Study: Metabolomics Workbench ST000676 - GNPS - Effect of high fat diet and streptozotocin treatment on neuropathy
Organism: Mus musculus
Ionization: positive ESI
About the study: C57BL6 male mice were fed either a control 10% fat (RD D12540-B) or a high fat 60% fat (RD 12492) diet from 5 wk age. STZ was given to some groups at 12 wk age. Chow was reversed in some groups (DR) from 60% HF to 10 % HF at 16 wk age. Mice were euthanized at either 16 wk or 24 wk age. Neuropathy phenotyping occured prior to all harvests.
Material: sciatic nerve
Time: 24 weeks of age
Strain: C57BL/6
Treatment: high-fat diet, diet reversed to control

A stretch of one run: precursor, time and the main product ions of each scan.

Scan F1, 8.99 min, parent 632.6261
<pre>
252.265, 43
264.269, 272
282.283, 52
602.639, 29
614.626, 105
632.633, 1000
</pre>

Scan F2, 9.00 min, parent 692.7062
<pre>
59.063, 59
301.146, 20
413.265, 67
414.264, 71
414.290, 24
577.511, 475
674.677, 31
692.697, 1000
</pre>

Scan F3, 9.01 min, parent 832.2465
<pre>
689.640, 122
690.645, 1000
691.650, 523
832.236, 86
</pre>

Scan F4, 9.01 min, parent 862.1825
<pre>
184.072, 1000
185.075, 361
186.076, 196
187.079, 50
664.624, 98
690.641, 54
852.635, 154
853.650, 128
858.654, 60
858.693, 384
858.958, 124
</pre>

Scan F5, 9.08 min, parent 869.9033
<pre>
146.984, 48
184.072, 1000
185.071, 44
664.638, 70
683.598, 78
684.611, 67
685.601, 77
686.611, 195
689.667, 73
807.588, 90
807.625, 79
810.593, 346
810.637, 43
811.625, 52
835.613, 62
844.676, 485
845.659, 92
845.692, 97
846.713, 59
866.661, 608
867.664, 110
</pre>

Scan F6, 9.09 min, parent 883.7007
<pre>
184.073, 79
711.627, 56
835.614, 107
872.709, 1000
873.714, 59
883.697, 240
</pre>

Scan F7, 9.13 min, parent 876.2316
<pre>
184.073, 1000
185.076, 330
186.077, 210
690.647, 65
872.711, 140
873.717, 134
</pre>

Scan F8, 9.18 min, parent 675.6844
<pre>
360.351, 179
640.629, 1000
</pre>

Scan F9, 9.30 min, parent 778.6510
<pre>
221.050, 134
237.045, 52
387.291, 55
389.308, 56
461.298, 96
473.328, 223
491.346, 69
605.556, 113
637.550, 87
680.635, 41
725.607, 45
743.620, 949
761.634, 119
778.647, 1000
</pre>

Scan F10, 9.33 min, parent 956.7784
<pre>
184.072, 48
873.718, 119
898.728, 1000
956.786, 358
</pre>

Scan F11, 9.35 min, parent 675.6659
<pre>
360.352, 145
640.629, 1000
675.668, 137
</pre>

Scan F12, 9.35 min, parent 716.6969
<pre>
59.062, 118
184.076, 150
339.290, 504
378.275, 232
378.292, 221
462.304, 116
575.496, 76
575.515, 157
575.539, 200
601.499, 367
601.522, 1000
609.246, 67
609.282, 50
698.581, 54
699.478, 107
699.523, 173
</pre>

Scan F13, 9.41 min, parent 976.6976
<pre>
711.626, 32
835.625, 73
894.692, 534
976.698, 1000
</pre>

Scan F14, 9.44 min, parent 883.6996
<pre>
184.073, 93
711.623, 66
835.619, 107
872.710, 1000
883.697, 742
</pre>

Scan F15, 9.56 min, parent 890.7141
<pre>
184.072, 337
185.075, 82
186.078, 74
575.503, 249
577.521, 533
591.498, 1000
593.509, 153
603.531, 151
603.552, 52
617.511, 988
619.534, 142
705.661, 45
711.625, 57
831.579, 62
832.690, 82
835.591, 43
835.623, 51
849.634, 96
872.711, 791
873.711, 68
873.758, 326
886.724, 849
</pre>

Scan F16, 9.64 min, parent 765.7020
<pre>
59.062, 210
465.393, 147
466.400, 332
467.413, 309
468.410, 461
491.412, 593
492.413, 1000
493.421, 112
494.426, 257
520.437, 214
522.469, 229
548.479, 152
549.494, 90
550.496, 490
575.483, 98
575.519, 145
576.504, 705
577.532, 149
578.520, 431
603.546, 152
604.533, 92
707.555, 90
</pre>

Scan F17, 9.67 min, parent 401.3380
<pre>
57.075, 16
59.064, 11
81.075, 29
88.114, 40
89.116, 20
95.089, 21
109.096, 44
111.118, 22
187.137, 39
239.236, 95
247.046, 33
251.180, 22
271.205, 18
341.082, 52
341.101, 118
365.324, 54
383.274, 125
383.335, 208
401.343, 1000
</pre>

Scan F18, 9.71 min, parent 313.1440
<pre>
91.055, 714
149.023, 1000
205.084, 288
239.067, 60
257.244, 42
296.224, 76
313.143, 308
</pre>

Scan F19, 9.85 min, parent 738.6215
<pre>
264.268, 71
339.289, 323
439.414, 388
703.658, 1000
721.673, 67
738.622, 557
</pre>

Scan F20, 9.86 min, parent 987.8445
<pre>
184.072, 47
900.741, 1000
987.841, 130
</pre>

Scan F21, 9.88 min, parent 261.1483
<pre>
98.976, 1000
98.985, 126
99.975, 339
131.084, 97
140.000, 802
145.103, 102
159.031, 481
201.201, 481
219.126, 376
226.141, 510
</pre>

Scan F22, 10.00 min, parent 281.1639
<pre>
149.023, 563
150.027, 803
151.028, 1000
206.091, 86
207.091, 178
281.166, 209
</pre>

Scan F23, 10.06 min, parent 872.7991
<pre>
184.073, 1000
261.221, 42
571.470, 71
572.476, 214
573.484, 503
574.491, 739
575.496, 943
576.506, 493
577.510, 502
597.488, 109
598.491, 346
599.497, 541
600.507, 407
601.512, 571
602.523, 95
603.528, 120
687.628, 101
837.724, 134
855.735, 950
869.930, 186
</pre>

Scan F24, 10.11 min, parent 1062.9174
<pre>
264.268, 26
427.305, 20
618.617, 110
636.628, 32
1044.917, 483
1062.933, 1000
</pre>

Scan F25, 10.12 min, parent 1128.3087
<pre>
221.088, 20
264.266, 8
281.049, 19
295.099, 18
341.019, 13
355.070, 68
429.086, 65
503.102, 31
615.638, 10
632.632, 14
633.644, 8
651.149, 14
1109.903, 34
1109.955, 107
1109.987, 48
1110.948, 29
1111.010, 9
1111.237, 13
1111.279, 16
1111.332, 16
1124.737, 8
1128.320, 1000
</pre>

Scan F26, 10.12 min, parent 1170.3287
<pre>
59.064, 23
1058.940, 118
1134.992, 31
1151.985, 72
1152.973, 46
1170.334, 1000
</pre>

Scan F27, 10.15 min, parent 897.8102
<pre>
287.236, 73
339.287, 58
549.489, 64
550.489, 99
573.488, 46
574.490, 97
575.503, 517
576.506, 865
597.488, 274
598.491, 543
599.502, 349
600.506, 681
601.518, 241
602.522, 457
623.501, 87
624.505, 205
625.519, 122
626.522, 285
862.735, 116
880.747, 1000
894.901, 67
</pre>

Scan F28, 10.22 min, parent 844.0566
<pre>
184.072, 1000
659.600, 157
841.996, 49
</pre>

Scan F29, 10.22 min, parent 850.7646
<pre>
548.464, 8
549.477, 27
550.485, 46
551.493, 78
552.498, 66
553.494, 31
554.517, 11
574.486, 20
575.490, 48
576.496, 113
577.502, 143
578.509, 92
579.511, 62
603.523, 8
604.534, 30
605.534, 23
799.636, 15
815.655, 13
815.725, 10
833.689, 8
833.740, 27
850.766, 1000
</pre>

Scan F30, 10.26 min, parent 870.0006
<pre>
124.997, 52
184.071, 1000
573.491, 80
575.506, 166
589.476, 50
631.637, 97
684.591, 128
685.589, 91
686.631, 54
793.648, 87
810.609, 73
810.629, 124
867.861, 60
</pre>

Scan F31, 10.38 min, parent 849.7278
<pre>
263.237, 50
313.274, 40
549.486, 604
550.490, 722
551.502, 419
552.505, 517
575.502, 774
576.506, 1000
577.517, 546
578.520, 706
603.535, 170
604.538, 354
832.748, 183
847.065, 71
</pre>

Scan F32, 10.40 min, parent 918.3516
<pre>
612.886, 234
613.891, 1000
614.898, 234
918.351, 979
</pre>

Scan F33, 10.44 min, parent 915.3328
<pre>
609.867, 80
610.873, 615
611.880, 625
612.885, 458
613.890, 203
614.895, 30
915.333, 1000
</pre>

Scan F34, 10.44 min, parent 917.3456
<pre>
611.880, 259
612.885, 989
613.891, 781
614.896, 174
917.346, 1000
</pre>

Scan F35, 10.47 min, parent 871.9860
<pre>
184.073, 1000
185.075, 72
575.503, 46
686.613, 66
</pre>

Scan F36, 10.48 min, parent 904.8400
<pre>
601.518, 70
602.521, 294
603.526, 705
604.530, 1000
605.535, 839
606.545, 431
607.547, 282
887.787, 316
</pre>

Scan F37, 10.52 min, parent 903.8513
<pre>
601.512, 74
602.521, 166
603.532, 698
604.536, 1000
605.541, 154
606.545, 137
886.788, 188
</pre>

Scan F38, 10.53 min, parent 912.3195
<pre>
591.535, 40
601.518, 10
606.858, 14
607.855, 136
608.861, 169
609.865, 145
610.872, 109
611.883, 77
612.858, 8
612.887, 31
613.524, 10
613.920, 13
625.508, 16
627.523, 8
629.530, 8
829.723, 11
893.802, 11
905.764, 73
912.314, 1000
</pre>

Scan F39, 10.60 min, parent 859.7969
<pre>
184.074, 122
562.527, 53
577.520, 1000
603.535, 581
841.761, 51
</pre>

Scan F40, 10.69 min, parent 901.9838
<pre>
184.073, 142
601.518, 483
602.521, 410
603.534, 1000
604.537, 210
605.548, 249
884.774, 91
885.782, 91
</pre>

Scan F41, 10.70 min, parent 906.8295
<pre>
602.521, 13
603.525, 47
604.535, 92
605.538, 150
606.544, 173
607.549, 134
608.560, 37
609.561, 24
889.803, 25
906.827, 1000
</pre>

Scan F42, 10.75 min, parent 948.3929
<pre>
59.064, 10
88.112, 27
601.525, 14
611.883, 97
612.876, 21
612.897, 34
613.889, 10
613.914, 11
642.947, 13
643.937, 188
644.943, 177
645.946, 71
649.533, 16
651.514, 13
807.594, 10
866.656, 74
866.698, 25
866.759, 12
931.673, 10
933.790, 75
945.323, 10
948.397, 1000
</pre>

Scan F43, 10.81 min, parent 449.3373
<pre>
59.062, 686
449.337, 1000
</pre>

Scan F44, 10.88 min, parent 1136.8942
<pre>
459.245, 36
502.288, 405
750.540, 284
1136.895, 1000
</pre>

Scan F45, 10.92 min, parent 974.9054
<pre>
88.114, 59
184.069, 14
579.516, 18
580.549, 23
603.535, 32
872.738, 39
872.784, 81
873.713, 164
873.773, 325
887.717, 22
939.949, 36
956.973, 13
957.794, 13
957.837, 17
974.907, 1000
</pre>

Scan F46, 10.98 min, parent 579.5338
<pre>
301.140, 1000
579.534, 434
</pre>

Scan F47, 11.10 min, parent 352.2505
<pre>
74.098, 1000
279.089, 42
352.250, 477
</pre>

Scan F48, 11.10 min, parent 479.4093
<pre>
88.113, 1000
89.115, 263
</pre>

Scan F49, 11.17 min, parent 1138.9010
<pre>
459.247, 31
502.290, 392
752.557, 278
1138.912, 1000
</pre>

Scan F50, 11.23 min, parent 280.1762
<pre>
121.028, 47
149.023, 989
150.026, 1000
205.086, 65
206.089, 161
</pre>

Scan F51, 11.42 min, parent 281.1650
<pre>
149.022, 584
150.026, 814
151.027, 1000
206.089, 87
207.091, 198
281.164, 243
</pre>

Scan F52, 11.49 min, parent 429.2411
<pre>
59.063, 15
88.114, 33
89.112, 22
102.130, 15
165.088, 22
268.268, 13
295.202, 16
301.150, 13
368.881, 12
368.941, 20
371.163, 60
383.330, 276
410.967, 18
429.239, 1000
</pre>

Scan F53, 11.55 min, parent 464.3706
<pre>
74.097, 567
88.112, 29
343.021, 30
429.086, 35
431.090, 26
447.120, 45
464.372, 1000
</pre>

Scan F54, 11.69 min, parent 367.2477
<pre>
88.113, 1000
89.116, 351
</pre>

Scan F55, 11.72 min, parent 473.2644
<pre>
59.063, 96
88.112, 49
301.140, 65
378.924, 32
413.265, 648
414.270, 66
473.265, 1000
</pre>

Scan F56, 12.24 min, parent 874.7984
<pre>
184.072, 178
575.503, 490
577.519, 205
601.519, 257
603.535, 150
689.645, 1000
857.758, 51
</pre>

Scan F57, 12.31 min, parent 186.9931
<pre>
85.946, 53
88.023, 85
95.086, 40
104.992, 1000
123.079, 62
127.956, 212
145.097, 95
145.961, 77
169.085, 65
169.965, 296
186.995, 654
</pre>

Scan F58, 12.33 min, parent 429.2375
<pre>
59.061, 11
88.112, 21
341.014, 12
371.168, 41
383.330, 262
429.240, 1000
</pre>
